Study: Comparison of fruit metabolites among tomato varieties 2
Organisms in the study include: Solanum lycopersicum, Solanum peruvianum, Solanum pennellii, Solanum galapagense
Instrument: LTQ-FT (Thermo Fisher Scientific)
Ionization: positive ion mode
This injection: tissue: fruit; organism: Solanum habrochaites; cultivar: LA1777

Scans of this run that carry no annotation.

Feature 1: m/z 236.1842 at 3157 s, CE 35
86.091, 999; 87.197, 612

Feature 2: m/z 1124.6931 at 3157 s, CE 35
995.643, 72; 1038.587, 34; 1065.802, 245; 1066.657, 999; 1067.624, 25; 1096.584, 28; 1105.990, 62; 1106.679, 235

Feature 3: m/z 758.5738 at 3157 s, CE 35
249.035, 219; 255.020, 24; 265.194, 45; 281.194, 999; 295.194, 22; 309.036, 24; 321.389, 23; 327.138, 126; 341.032, 87; 355.145, 76; 381.445, 26; 394.375, 26; 410.885, 38; 415.088, 44; 429.014, 219; 444.807, 45; 478.389, 202; 486.110, 34; 496.304, 94; 502.613, 333; 503.615, 33; 518.923, 31; 520.478, 71; 548.504, 28; 570.274, 54; 575.688, 29; 614.364, 21; 617.383, 42; 646.557, 32; 664.507, 29; 697.759, 20; 715.707, 32; 736.837, 32; 740.193, 39; 741.516, 110

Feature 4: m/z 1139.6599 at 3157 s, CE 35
1010.524, 39; 1053.548, 23; 1081.555, 999; 1082.610, 31; 1111.595, 33; 1121.594, 369

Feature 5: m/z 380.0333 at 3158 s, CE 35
311.907, 999

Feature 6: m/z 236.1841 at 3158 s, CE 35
86.107, 999; 87.130, 608

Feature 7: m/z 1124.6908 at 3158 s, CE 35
864.488, 20; 994.498, 23; 995.605, 86; 1038.563, 44; 1065.181, 29; 1066.061, 341; 1066.663, 999; 1067.626, 48; 1096.634, 40; 1105.986, 54; 1106.694, 307

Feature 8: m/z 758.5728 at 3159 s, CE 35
248.955, 123; 265.211, 84; 267.284, 51; 281.150, 999; 298.778, 113; 325.124, 168; 330.148, 120; 341.131, 254; 344.817, 44; 355.223, 63; 409.332, 71; 415.201, 102; 429.047, 353; 441.341, 60; 449.889, 121; 478.405, 92; 492.079, 43; 496.429, 361; 502.381, 885; 503.029, 472; 508.618, 47; 520.230, 130; 523.420, 116; 562.832, 67; 573.558, 51; 575.680, 48; 580.315, 57; 617.599, 47; 630.288, 130; 633.510, 59; 653.357, 62; 686.288, 40; 693.905, 57; 702.007, 59; 712.752, 60; 748.146, 62

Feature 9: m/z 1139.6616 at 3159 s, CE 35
1010.494, 42; 1053.543, 24; 1081.588, 999; 1082.515, 39; 1111.668, 22; 1121.579, 382

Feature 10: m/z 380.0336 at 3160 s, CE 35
311.927, 999

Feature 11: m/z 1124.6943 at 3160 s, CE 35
864.542, 22; 994.682, 26; 995.588, 68; 1038.611, 38; 1065.754, 311; 1066.634, 999; 1067.558, 31; 1096.604, 37; 1105.858, 56; 1106.624, 248

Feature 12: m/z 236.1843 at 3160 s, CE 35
86.075, 999; 87.092, 605

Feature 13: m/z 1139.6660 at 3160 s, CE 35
1010.488, 41; 1053.524, 30; 1081.542, 999; 1082.584, 32; 1111.594, 27; 1121.537, 389

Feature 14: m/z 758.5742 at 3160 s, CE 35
248.944, 65; 265.150, 34; 267.062, 82; 281.106, 999; 298.831, 160; 325.197, 149; 327.018, 36; 341.072, 116; 355.100, 29; 360.035, 23; 414.881, 134; 426.787, 39; 428.942, 159; 475.175, 27; 478.417, 68; 479.188, 42; 496.447, 152; 499.185, 48; 502.716, 347; 503.495, 31; 505.273, 26; 525.142, 54; 616.599, 54; 617.477, 79; 630.065, 22; 680.353, 20; 691.555, 52; 709.150, 21; 735.068, 21; 740.878, 76; 742.609, 70

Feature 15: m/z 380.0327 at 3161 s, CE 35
311.968, 999

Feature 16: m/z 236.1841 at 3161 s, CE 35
86.071, 999; 87.108, 552

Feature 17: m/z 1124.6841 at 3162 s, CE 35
864.624, 22; 994.663, 23; 995.607, 60; 1038.601, 38; 1065.540, 274; 1066.581, 999; 1067.606, 27; 1096.658, 36; 1105.839, 71; 1106.649, 225

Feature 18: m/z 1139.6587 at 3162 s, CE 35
1010.497, 44; 1053.568, 31; 1081.578, 999; 1082.477, 29; 1111.454, 29; 1121.541, 365

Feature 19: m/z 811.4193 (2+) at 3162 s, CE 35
308.243, 26; 439.210, 22; 456.246, 20; 666.168, 181; 667.031, 58; 679.914, 163; 680.592, 502; 722.967, 189; 727.842, 37; 728.444, 58; 736.797, 999; 737.507, 389; 788.553, 254; 793.641, 86; 794.677, 24; 801.913, 29; 994.427, 21; 995.423, 44; 1065.499, 32; 1066.471, 96; 1067.432, 21; 1137.625, 21; 1164.442, 71; 1165.499, 221; 1166.444, 70; 1221.532, 37; 1222.568, 81; 1223.516, 29

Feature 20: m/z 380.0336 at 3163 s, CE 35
311.940, 999

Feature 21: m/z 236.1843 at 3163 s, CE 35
86.093, 999; 87.061, 579

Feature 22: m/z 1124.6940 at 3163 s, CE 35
994.598, 22; 995.619, 61; 1038.615, 44; 1065.805, 284; 1066.623, 999; 1067.610, 39; 1096.639, 36; 1105.697, 52; 1106.608, 269

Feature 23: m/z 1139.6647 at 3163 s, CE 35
1010.466, 42; 1053.644, 35; 1081.545, 999; 1082.706, 28; 1111.496, 30; 1121.562, 381

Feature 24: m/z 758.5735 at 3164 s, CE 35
250.857, 64; 265.119, 126; 281.133, 999; 299.008, 65; 325.169, 89; 340.938, 117; 355.012, 51; 359.051, 58; 392.418, 30; 404.490, 36; 415.151, 27; 422.038, 65; 429.054, 276; 435.969, 42; 478.220, 114; 482.984, 31; 490.139, 29; 496.226, 112; 501.554, 32; 502.790, 411; 503.556, 48; 504.554, 57; 522.205, 40; 523.393, 34; 524.257, 41; 573.603, 30; 576.369, 25; 594.905, 27; 617.259, 56; 655.381, 28; 692.821, 46; 713.335, 26; 714.659, 24; 734.975, 46; 739.684, 56; 741.142, 36

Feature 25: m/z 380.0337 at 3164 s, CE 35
311.876, 999

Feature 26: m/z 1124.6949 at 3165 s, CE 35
864.471, 23; 994.832, 33; 995.585, 66; 1038.738, 39; 1065.816, 316; 1066.611, 999; 1067.568, 31; 1096.614, 39; 1105.866, 56; 1106.640, 256

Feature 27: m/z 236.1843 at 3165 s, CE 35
86.052, 999; 87.077, 589

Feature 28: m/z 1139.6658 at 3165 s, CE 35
1010.516, 58; 1053.578, 26; 1081.513, 999; 1082.617, 33; 1111.655, 29; 1121.557, 362

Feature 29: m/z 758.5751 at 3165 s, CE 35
249.171, 231; 251.038, 26; 253.009, 26; 254.063, 30; 265.024, 141; 267.126, 111; 281.045, 999; 289.980, 39; 305.069, 32; 325.126, 124; 340.947, 370; 355.037, 104; 363.194, 33; 414.990, 91; 428.953, 211; 444.299, 38; 478.559, 65; 495.707, 30; 496.554, 50; 501.341, 33; 502.710, 653; 504.686, 77; 520.568, 26; 526.524, 29; 545.676, 43; 577.438, 68; 609.112, 24; 616.163, 32; 617.389, 125; 630.263, 26; 666.259, 42; 685.679, 47; 730.260, 46; 736.271, 29; 741.451, 62; 742.433, 28

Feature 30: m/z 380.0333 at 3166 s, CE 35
311.911, 999

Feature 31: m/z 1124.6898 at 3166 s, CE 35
995.584, 69; 1038.536, 37; 1062.761, 22; 1065.754, 142; 1066.642, 999; 1067.510, 30; 1096.570, 34; 1106.609, 263

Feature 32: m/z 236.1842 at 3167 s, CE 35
86.085, 999; 87.082, 584

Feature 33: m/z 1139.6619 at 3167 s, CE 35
1010.376, 41; 1053.615, 36; 1081.544, 999; 1082.472, 38; 1111.524, 28; 1121.554, 404

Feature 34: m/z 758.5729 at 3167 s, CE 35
249.114, 46; 253.999, 22; 265.153, 42; 268.927, 35; 281.118, 999; 325.123, 27; 327.149, 82; 341.191, 150; 355.105, 50; 357.145, 40; 414.979, 131; 428.963, 178; 448.393, 34; 461.343, 22; 477.140, 23; 478.450, 57; 496.489, 48; 502.504, 400; 503.153, 182; 508.122, 28; 524.396, 43; 528.481, 35; 540.660, 30; 543.735, 32; 573.587, 50; 575.397, 48; 579.068, 26; 617.646, 33; 622.215, 38; 640.331, 42; 701.427, 29; 706.860, 35; 712.547, 35; 736.802, 80; 740.006, 43; 741.478, 44

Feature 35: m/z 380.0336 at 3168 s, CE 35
311.926, 999

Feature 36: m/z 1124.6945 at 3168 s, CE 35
949.633, 20; 995.597, 78; 1038.635, 44; 1065.990, 183; 1066.611, 999; 1067.616, 42; 1096.652, 44; 1106.605, 320

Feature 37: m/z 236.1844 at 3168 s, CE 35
86.085, 999; 87.093, 548

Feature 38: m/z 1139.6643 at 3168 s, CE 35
1010.499, 39; 1053.571, 28; 1081.560, 999; 1082.552, 35; 1111.612, 27; 1121.587, 371

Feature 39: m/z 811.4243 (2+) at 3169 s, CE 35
308.184, 25; 666.172, 116; 666.894, 49; 680.227, 482; 681.015, 164; 722.790, 129; 723.447, 58; 728.136, 53; 736.766, 999; 737.410, 263; 738.111, 50; 788.475, 217; 793.683, 91; 794.475, 24; 802.198, 34; 994.451, 24; 995.523, 39; 1065.399, 37; 1066.487, 62; 1164.456, 82; 1165.509, 180; 1166.547, 62; 1221.454, 37; 1222.515, 92; 1223.598, 26; 1359.639, 24

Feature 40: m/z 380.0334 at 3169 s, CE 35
311.938, 999
